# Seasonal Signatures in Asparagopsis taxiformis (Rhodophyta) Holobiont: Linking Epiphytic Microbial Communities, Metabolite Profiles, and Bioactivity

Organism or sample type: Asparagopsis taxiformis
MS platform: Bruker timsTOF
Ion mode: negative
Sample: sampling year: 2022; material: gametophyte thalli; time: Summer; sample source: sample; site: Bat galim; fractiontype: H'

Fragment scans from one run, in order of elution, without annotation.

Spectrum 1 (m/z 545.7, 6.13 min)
-----
- 126.9 : 33
- 250.8 : 32
- 252.8 : 100
- 254.7 : 17
-----

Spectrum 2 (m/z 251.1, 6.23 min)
-----
- 188.9 : 56
- 251.1 : 100
-----

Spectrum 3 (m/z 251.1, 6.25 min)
-----
- 251.1 : 100
-----

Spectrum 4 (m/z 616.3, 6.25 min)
-----
- 126.9 : 74
- 552.2 : 100
- 553.2 : 14
- 584.2 : 15
-----

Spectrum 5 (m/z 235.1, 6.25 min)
-----
- 177.1 : 100
- 207.1 : 98
- 235.1 : 77
-----

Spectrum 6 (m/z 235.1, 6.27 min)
-----
- 177.1 : 100
- 235.1 : 32
-----

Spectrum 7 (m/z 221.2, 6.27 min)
-----
- 221.2 : 100
-----

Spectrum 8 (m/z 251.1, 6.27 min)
-----
- 123.0 : 37
- 163.0 : 30
- 251.1 : 100
-----

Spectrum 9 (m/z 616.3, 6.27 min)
-----
- 126.9 : 99
- 520.2 : 34
- 523.2 : 15
- 552.2 : 100
- 553.2 : 26
- 585.2 : 15
-----

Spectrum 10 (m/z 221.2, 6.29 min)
-----
- 221.2 : 100
-----

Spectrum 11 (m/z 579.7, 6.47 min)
-----
- 126.9 : 100
- 216.8 : 96
- 221.1 : 93
-----

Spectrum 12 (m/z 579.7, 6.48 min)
-----
- 126.9 : 100
-----

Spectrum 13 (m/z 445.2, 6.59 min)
-----
- 126.9 : 100
-----

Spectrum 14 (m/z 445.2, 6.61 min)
-----
- 252.0 : 100
-----

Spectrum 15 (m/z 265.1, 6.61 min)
-----
- 265.1 : 100
-----

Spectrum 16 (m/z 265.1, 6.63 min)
-----
- 265.1 : 100
-----

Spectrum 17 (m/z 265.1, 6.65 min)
-----
- 265.1 : 100
-----

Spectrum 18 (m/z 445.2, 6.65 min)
-----
- 126.9 : 84
- 278.2 : 100
-----

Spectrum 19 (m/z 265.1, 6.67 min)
-----
- 126.9 : 9
- 265.1 : 100
-----

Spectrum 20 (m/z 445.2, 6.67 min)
-----
- 126.9 : 100
-----

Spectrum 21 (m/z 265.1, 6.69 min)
-----
- 265.1 : 100
-----

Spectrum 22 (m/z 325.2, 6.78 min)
-----
- 325.2 : 100
-----

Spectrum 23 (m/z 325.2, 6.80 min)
-----
- 198.0 : 12
- 325.2 : 100
-----

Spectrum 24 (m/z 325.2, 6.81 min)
-----
- 106.6 : 6
- 325.2 : 100
-----

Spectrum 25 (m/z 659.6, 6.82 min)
-----
- 126.9 : 61
- 250.8 : 33
- 252.7 : 29
- 252.8 : 100
-----

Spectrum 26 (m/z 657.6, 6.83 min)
-----
- 126.9 : 100
- 219.0 : 15
- 248.8 : 21
- 250.8 : 82
- 252.8 : 44
- 495.7 : 27
- 497.7 : 23
- 531.0 : 28
- 657.6 : 15
-----

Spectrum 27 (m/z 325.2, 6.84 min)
-----
- 197.0 : 8
- 325.2 : 100
-----

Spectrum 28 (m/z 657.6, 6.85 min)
-----
- 126.9 : 86
- 250.8 : 100
- 531.0 : 48
-----

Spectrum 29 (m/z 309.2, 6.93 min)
-----
- 309.2 : 100
-----

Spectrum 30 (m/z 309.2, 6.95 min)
-----
- 204.9 : 9
- 309.2 : 100
-----

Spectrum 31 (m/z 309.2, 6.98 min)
-----
- 216.9 : 14
- 309.2 : 100
-----

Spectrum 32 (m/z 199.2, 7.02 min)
-----
- 199.2 : 100
-----

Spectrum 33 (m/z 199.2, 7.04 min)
-----
- 199.2 : 100
-----

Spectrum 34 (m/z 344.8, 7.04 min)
-----
- 126.9 : 100
- 344.8 : 22
- 344.8 : 36
-----

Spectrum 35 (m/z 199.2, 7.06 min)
-----
- 199.2 : 100
-----

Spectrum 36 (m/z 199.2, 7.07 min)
-----
- 199.2 : 100
-----

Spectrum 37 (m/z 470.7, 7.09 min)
-----
- 126.9 : 49
- 470.7 : 100
-----

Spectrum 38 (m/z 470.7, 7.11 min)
-----
- 126.9 : 100
- 470.7 : 59
-----

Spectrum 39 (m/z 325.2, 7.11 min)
-----
- 183.0 : 13
- 325.2 : 100
-----

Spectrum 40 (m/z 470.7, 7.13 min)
-----
- 126.9 : 61
- 325.2 : 8
- 470.7 : 100
-----

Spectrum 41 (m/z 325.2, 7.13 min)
-----
- 183.0 : 7
- 325.2 : 100
-----

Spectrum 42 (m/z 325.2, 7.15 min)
-----
- 325.2 : 100
-----

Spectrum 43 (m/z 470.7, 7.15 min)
-----
- 126.9 : 100
- 325.2 : 16
- 470.7 : 99
-----

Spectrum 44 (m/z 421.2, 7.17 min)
-----
- 421.2 : 100
-----

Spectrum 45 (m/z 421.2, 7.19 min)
-----
- 291.1 : 24
- 341.1 : 28
- 421.2 : 100
-----

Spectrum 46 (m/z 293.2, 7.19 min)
-----
- 221.2 : 5
- 249.3 : 6
- 293.2 : 100
-----

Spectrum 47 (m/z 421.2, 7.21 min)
-----
- 251.5 : 26
- 421.2 : 100
-----

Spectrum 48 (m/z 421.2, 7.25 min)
-----
- 421.2 : 100
-----

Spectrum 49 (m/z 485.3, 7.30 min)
-----
- 251.2 : 25
- 485.3 : 100
-----

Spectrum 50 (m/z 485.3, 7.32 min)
-----
- 126.9 : 8
- 251.2 : 6
- 251.2 : 6
- 485.3 : 100
-----

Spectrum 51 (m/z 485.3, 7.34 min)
-----
- 125.6 : 4
- 275.1 : 4
- 485.3 : 100
-----

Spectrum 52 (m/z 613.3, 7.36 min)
-----
- 126.9 : 100
-----

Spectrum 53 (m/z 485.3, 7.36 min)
-----
- 126.9 : 6
- 375.8 : 3
- 485.3 : 100
-----

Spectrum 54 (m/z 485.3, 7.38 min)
-----
- 126.9 : 12
- 309.2 : 13
- 485.3 : 100
-----

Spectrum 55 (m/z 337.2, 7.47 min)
-----
- 337.2 : 100
-----

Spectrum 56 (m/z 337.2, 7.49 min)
-----
- 337.0 : 14
- 337.2 : 100
-----

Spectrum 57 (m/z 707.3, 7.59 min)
-----
- 126.9 : 100
-----

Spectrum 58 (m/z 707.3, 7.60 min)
-----
- 126.9 : 100
-----

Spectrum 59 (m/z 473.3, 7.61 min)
-----
- 126.9 : 24
- 473.3 : 100
-----

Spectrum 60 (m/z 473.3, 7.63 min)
-----
- 126.9 : 22
- 400.3 : 16
- 473.3 : 100
- 473.4 : 18
-----

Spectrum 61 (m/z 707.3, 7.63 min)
-----
- 126.9 : 100
-----

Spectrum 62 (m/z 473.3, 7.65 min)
-----
- 126.9 : 20
- 473.3 : 100
- 473.4 : 27
-----

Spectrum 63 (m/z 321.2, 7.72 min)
-----
- 321.2 : 100
-----

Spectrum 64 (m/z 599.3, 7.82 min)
-----
- 126.9 : 18
- 235.1 : 4
- 253.1 : 14
- 303.2 : 100
- 304.2 : 19
- 541.9 : 4
-----

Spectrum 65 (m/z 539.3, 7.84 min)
-----
- 241.2 : 23
- 253.1 : 19
- 303.2 : 100
- 304.2 : 23
- 360.2 : 20
-----

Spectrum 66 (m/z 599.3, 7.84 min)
-----
- 126.9 : 12
- 253.1 : 17
- 303.2 : 100
- 304.2 : 15
-----

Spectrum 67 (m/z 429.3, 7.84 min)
-----
- 113.0 : 16
- 125.0 : 22
- 145.1 : 23
- 155.0 : 100
- 167.0 : 23
- 187.1 : 25
- 403.1 : 17
-----

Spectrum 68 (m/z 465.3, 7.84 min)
-----
- 155.0 : 91
- 389.3 : 56
- 407.3 : 100
-----

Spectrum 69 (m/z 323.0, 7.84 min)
-----
- 126.9 : 100
-----

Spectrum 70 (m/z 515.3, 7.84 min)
-----
- 126.9 : 22
- 279.2 : 100
- 279.3 : 21
- 280.2 : 20
-----

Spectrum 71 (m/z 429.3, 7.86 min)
-----
- 114.0 : 44
- 125.0 : 61
- 155.0 : 100
- 156.1 : 43
- 157.1 : 39
- 167.0 : 85
- 187.1 : 89
- 365.2 : 39
-----

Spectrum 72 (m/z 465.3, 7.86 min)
-----
- 155.0 : 86
- 187.1 : 82
- 389.3 : 100
- 407.3 : 97
-----

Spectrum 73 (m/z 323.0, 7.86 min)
-----
- 126.9 : 100
- 323.0 : 81
-----

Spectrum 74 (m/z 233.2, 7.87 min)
-----
- 233.2 : 100
-----

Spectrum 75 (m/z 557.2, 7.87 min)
-----
- 126.9 : 100
-----

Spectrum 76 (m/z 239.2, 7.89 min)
-----
- 221.1 : 100
- 239.2 : 37
-----

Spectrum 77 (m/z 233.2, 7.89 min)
-----
- 188.9 : 10
- 233.2 : 100
-----

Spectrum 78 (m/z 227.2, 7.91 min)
-----
- 227.2 : 100
-----

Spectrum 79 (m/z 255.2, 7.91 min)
-----
- 255.2 : 100
-----

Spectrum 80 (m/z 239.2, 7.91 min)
-----
- 221.1 : 100
-----

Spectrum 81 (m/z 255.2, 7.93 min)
-----
- 255.2 : 100
-----

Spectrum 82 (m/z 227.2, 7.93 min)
-----
- 227.2 : 100
-----

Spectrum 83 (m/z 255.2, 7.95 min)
-----
- 255.2 : 100
-----

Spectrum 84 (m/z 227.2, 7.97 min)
-----
- 227.2 : 100
-----

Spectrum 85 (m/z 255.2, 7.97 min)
-----
- 255.2 : 100
-----

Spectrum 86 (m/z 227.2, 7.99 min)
-----
- 209.2 : 5
- 227.2 : 100
-----

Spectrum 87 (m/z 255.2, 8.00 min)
-----
- 255.2 : 100
-----

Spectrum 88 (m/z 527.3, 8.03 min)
-----
- 126.9 : 100
-----

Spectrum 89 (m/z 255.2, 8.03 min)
-----
- 255.2 : 100
-----

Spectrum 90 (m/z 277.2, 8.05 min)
-----
- 126.9 : 100
- 277.2 : 62
-----

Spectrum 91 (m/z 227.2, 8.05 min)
-----
- 100.6 : 4
- 227.2 : 100
-----
